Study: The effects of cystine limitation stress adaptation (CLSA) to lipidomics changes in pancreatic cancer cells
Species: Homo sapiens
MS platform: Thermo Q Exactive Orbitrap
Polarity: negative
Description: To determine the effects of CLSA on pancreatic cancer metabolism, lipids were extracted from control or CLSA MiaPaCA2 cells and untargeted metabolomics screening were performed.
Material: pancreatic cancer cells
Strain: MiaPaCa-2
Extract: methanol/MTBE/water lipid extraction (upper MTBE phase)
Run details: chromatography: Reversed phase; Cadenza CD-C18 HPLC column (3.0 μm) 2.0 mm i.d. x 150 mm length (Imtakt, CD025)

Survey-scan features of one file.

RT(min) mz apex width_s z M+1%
14.29 457.208 5.1e4 23 - -
14.29 253.011 4.8e4 53 - -
14.29 517.191 4.7e4 24 - -
14.32 766.529 4.3e5 10 1 50
14.32 806.563 2.8e5 13 - -
14.32 506.362 2.4e5 12 - -
14.32 794.560 1.8e5 26 - -
14.32 204.957 8.8e4 51 - -
14.32 230.029 8.5e4 20 - -
14.32 297.135 6.2e4 33 - -
14.32 311.223 5.8e4 60 - -
14.32 323.135 5.3e4 43 - -
14.32 327.108 5.1e4 24 - -
14.32 289.012 5.0e4 35 - -
14.32 539.271 4.9e4 38 - -
14.37 505.192 8.0e4 98 - -
14.37 415.198 7.2e4 35 - -
14.37 796.519 7.1e4 11 - -
14.37 512.432 5.9e4 32 - -
14.37 264.992 5.8e4 38 - -
14.37 495.208 5.0e4 17 - -
14.37 299.187 4.8e4 55 - -
14.40 836.573 4.5e5 17 - -
14.40 862.588 2.7e5 17 1 55
14.40 792.544 2.4e5 12 1 48
14.40 395.156 5.3e4 17 - -
14.40 645.497 5.0e4 22 - -
14.43 431.339 2.3e5 9 - -
14.43 691.507 2.1e5 9 - -
14.43 339.327 6.9e4 28 - -
14.43 447.150 5.9e4 29 - -
14.43 321.018 5.1e4 44 - -
14.43 579.267 5.0e4 56 - -
14.43 385.333 4.9e4 15 - -
14.47 369.302 1.2e5 17 - -
14.47 281.026 7.2e4 28 - -
14.47 400.910 6.9e4 83 - -
14.47 535.276 6.5e4 28 - -
14.47 399.027 4.8e4 16 - -
14.52 259.155 5.1e4 55 - -
14.58 612.451 2.1e5 11 - -
14.58 694.471 1.7e5 11 - -
14.58 443.154 9.9e4 111 - -
14.58 385.151 8.5e4 39 - -
14.63 383.317 3.0e5 11 - -
14.63 164.958 6.6e4 34 - -
14.63 373.113 6.0e4 67 - -
14.63 445.133 5.6e4 53 - -
14.63 301.012 5.2e4 50 - -
14.63 341.124 5.2e4 38 - -
14.67 536.372 3.1e5 11 - -
14.67 305.023 1.1e5 117 - -
14.67 172.099 6.5e4 50 - -
14.67 607.298 6.0e4 44 - -
14.67 248.086 5.7e4 30 - -
14.67 158.055 5.2e4 25 - -
14.70 387.328 2.3e5 11 - -
14.70 720.486 2.0e5 16 1 42
14.70 588.405 1.4e5 11 - -
14.70 732.522 1.1e5 14 - -
14.70 728.491 1.0e5 9 - -
14.70 774.534 9.4e4 20 - -
14.70 472.883 7.6e4 19 - -
14.70 215.166 6.4e4 105 - -
14.70 166.052 6.0e4 80 - -
14.70 457.171 6.0e4 91 - -
14.70 609.279 5.8e4 67 - -
14.70 257.176 5.3e4 21 - -
14.70 401.006 5.0e4 23 - -
14.76 842.561 1.1e5 11 - -
14.76 247.119 7.0e4 33 - -
14.76 443.193 6.3e4 100 - -
14.76 221.067 6.2e4 58 - -
14.76 796.518 5.8e4 18 - -
14.76 380.157 5.6e4 25 - -
14.76 156.982 5.6e4 37 - -
14.76 496.204 5.3e4 17 - -
14.76 517.266 5.1e4 25 - -
14.76 335.172 4.8e4 19 - -
14.85 299.919 4.4e5 13 - -
14.85 207.932 3.0e5 18 - -
14.85 190.929 2.9e5 19 - -
14.85 834.555 2.3e5 11 - -
14.85 818.560 1.2e5 14 - -
14.85 350.110 1.1e5 24 - -
14.85 197.964 8.3e4 110 - -
14.85 394.136 8.0e4 22 - -
14.85 454.193 7.8e4 30 - -
14.85 364.125 6.9e4 11 - -
14.89 444.973 5.4e4 19 - -
14.89 153.020 5.3e4 42 - -
14.89 645.497 4.8e4 16 - -
14.89 335.014 4.7e4 53 - -
14.94 746.501 2.1e5 27 1 37
14.94 163.041 7.7e4 16 - -
14.94 519.027 6.1e4 30 - -
14.94 770.503 6.0e4 21 - -
14.94 527.468 5.4e4 39 - -
14.94 189.932 5.3e4 22 - -
14.94 573.256 5.0e4 19 - -
